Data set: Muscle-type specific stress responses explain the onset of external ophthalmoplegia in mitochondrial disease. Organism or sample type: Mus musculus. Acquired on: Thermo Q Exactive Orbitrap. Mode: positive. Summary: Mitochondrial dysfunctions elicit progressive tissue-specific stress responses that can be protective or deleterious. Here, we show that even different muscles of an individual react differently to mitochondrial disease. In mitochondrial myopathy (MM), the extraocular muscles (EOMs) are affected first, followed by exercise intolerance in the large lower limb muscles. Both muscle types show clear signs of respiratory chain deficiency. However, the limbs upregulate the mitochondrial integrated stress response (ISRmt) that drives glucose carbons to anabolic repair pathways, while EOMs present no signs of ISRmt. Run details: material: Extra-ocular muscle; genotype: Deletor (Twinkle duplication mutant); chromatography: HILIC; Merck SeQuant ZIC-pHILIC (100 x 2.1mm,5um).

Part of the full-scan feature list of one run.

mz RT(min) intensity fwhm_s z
82.053 6.79 1.6e6 29 -
138.043 6.79 1.3e6 6 -
159.076 6.79 4.2e5 15 -
383.206 6.79 1.1e5 15 -
363.089 6.79 9.1e4 19 -
111.055 6.79 8.9e4 14 -
118.050 6.79 8.5e4 6 -
89.107 6.79 8.2e4 22 -
182.190 6.79 7.7e4 7 -
248.237 6.81 3.1e5 38 -
466.098 6.81 1.9e5 15 -
439.160 6.81 8.1e4 8 -
269.124 6.83 3.0e5 13 -
157.097 6.83 2.5e5 23 -
59.073 6.83 1.4e5 20 -
162.112 6.83 1.1e5 27 -
298.115 6.83 8.7e4 18 -
280.138 6.85 9.1e5 18 -
362.086 6.85 7.8e5 16 -
250.105 6.85 6.7e5 19 -
303.129 6.85 4.1e5 15 -
119.035 6.85 3.5e5 6 -
246.134 6.85 2.8e5 23 -
297.170 6.85 2.4e5 36 -
191.111 6.85 1.8e5 39 -
301.139 6.85 1.4e5 23 -
139.018 6.85 1.1e5 15 -
198.113 6.85 1.0e5 5 -
219.086 6.85 9.5e4 23 -
288.144 6.85 7.6e4 8 -
137.034 6.87 2.6e5 15 -
89.071 6.87 1.9e5 26 -
297.131 6.87 1.3e5 12 -
243.170 6.87 1.0e5 34 -
158.097 6.87 9.9e4 34 -
240.109 6.89 1.9e6 16 1
203.220 6.89 8.6e5 23 -
132.077 6.89 4.4e5 9 -
168.123 6.89 2.3e5 74 -
186.185 6.89 1.9e5 48 -
